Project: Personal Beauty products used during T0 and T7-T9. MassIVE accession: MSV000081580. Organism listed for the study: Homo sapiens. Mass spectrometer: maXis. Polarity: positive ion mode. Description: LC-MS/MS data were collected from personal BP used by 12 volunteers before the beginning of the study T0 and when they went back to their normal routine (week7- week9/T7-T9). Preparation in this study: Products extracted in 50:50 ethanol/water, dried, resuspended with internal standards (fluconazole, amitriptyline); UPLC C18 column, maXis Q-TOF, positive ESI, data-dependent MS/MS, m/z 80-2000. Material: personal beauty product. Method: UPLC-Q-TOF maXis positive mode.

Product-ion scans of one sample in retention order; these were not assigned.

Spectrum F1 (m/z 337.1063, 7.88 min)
125.0349	54
129.1180	42
194.9904	41
198.1874	39
199.0307	54
265.2940	57
288.8629	20
303.3007	32
320.3033	48
335.1877	24
335.2278	46
337.1033	100

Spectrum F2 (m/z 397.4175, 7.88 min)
80.9476	15
139.9980	16
143.1059	16
165.0210	14
175.0074	5
198.8625	10
279.0911	13
291.2668	9
296.2939	59
301.8656	9
331.2033	10
332.2099	11
333.8315	14
337.1086	9
351.1847	10
352.3545	100
352.4039	13
352.7324	4
353.3598	11
354.1938	10
354.3697	9
355.1560	6
368.4049	6
374.8355	12
395.2171	57
397.4153	54

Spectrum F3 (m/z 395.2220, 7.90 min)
115.8815	24
126.9720	18
142.1540	20
142.9383	42
144.9370	29
157.1795	18
173.0145	23
184.2200	26
185.2116	19
187.0341	18
189.0050	30
190.0093	20
217.0307	19
218.0833	26
225.8369	18
293.1361	19
296.2930	22
311.1809	20
315.1654	21
331.1801	36
331.2579	19
333.2981	24
349.1874	24
352.3574	48
352.4118	19
367.2043	20
372.2047	23
395.2193	100

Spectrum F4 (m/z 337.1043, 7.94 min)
250.8603	15
330.4045	7
335.2280	18
337.1006	100

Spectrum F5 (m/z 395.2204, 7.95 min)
142.9373	17
145.0244	2
160.9477	4
167.1090	3
177.0066	4
199.0028	4
223.0967	3
241.7782	3
249.1471	4
280.2715	5
291.1957	2
312.3271	4
326.1578	4
347.1803	5
349.2280	4
350.7938	2
351.1909	5
352.3573	25
352.3929	7
353.2643	5
353.3564	7
367.2010	4
372.2115	2
383.1097	3
390.9079	2
391.7180	3
393.3052	4
395.2198	100

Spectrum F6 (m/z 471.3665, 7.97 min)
136.9231	7
172.9437	6
190.9502	5
296.3098	5
329.2093	6
334.1585	2
343.2464	2
348.6782	2
354.8601	5
359.7942	2
391.1671	5
409.2092	5
413.2769	5
424.3631	5
425.2360	4
426.2244	5
428.1555	5
443.2521	5
444.2437	2
466.2478	5
468.1599	2
469.3445	7
469.3861	4
471.3649	100

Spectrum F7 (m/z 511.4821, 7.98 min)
77.8811	6
82.0819	9
89.0622	9
120.9891	8
177.1230	7
183.1744	6
195.0653	8
202.1221	7
212.1978	12
230.1170	7
233.9325	7
240.2321	100
241.2334	15
265.1645	7
283.1768	9
287.1221	6
334.1476	7
387.0692	6
390.2162	6
395.2130	10
396.2358	6
407.2049	6
426.2285	7
449.2383	6
487.7997	7
493.4052	7
508.3090	8
511.4836	25

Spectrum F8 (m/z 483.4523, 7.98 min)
170.1525	5
181.9522	4
328.9099	4
373.3129	6
379.0309	4
379.8828	5
380.3882	100
380.4488	5
381.3918	36
382.3978	7
396.2121	4
422.1872	6
435.1563	5
483.4514	38

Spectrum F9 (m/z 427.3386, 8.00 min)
194.1197	8
201.1144	5
218.9206	6
221.0347	6
287.1995	13
322.3087	12
323.3203	7
324.1967	9
324.3285	25
324.9130	2
325.3288	7
326.2976	4
327.0162	6
365.2029	6
381.3605	6
385.2292	5
422.6856	4
425.1784	11
425.2914	2
425.3711	5
427.3382	100

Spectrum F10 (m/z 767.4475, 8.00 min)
142.9371	10
171.1394	12
199.1718	33
227.2017	30
228.2090	16
265.1451	13
270.1013	16
296.1147	12
356.2283	10
364.2955	12
369.0348	12
395.2206	100
395.2658	13
396.2273	33
397.2214	26
413.2041	10
415.7174	12
467.8202	10
515.1851	12
566.8954	10
633.1107	12
733.5844	10
735.4539	10
747.4930	13
763.5025	12
765.4817	10
765.9471	15
767.4457	36

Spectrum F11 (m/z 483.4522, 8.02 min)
277.1154	5
372.1771	5
380.2771	5
380.3882	100
380.4413	6
381.3885	20
481.3322	4
483.4539	24

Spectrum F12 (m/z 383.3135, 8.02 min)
191.1867	4
199.0561	4
243.0007	6
282.2853	10
285.0510	8
335.9782	4
338.8814	2
338.9948	2
347.0692	3
355.3136	10
359.1876	7
360.1867	11
361.8298	8
367.8712	3
369.7228	10
375.3247	5
381.3198	4
383.3144	100
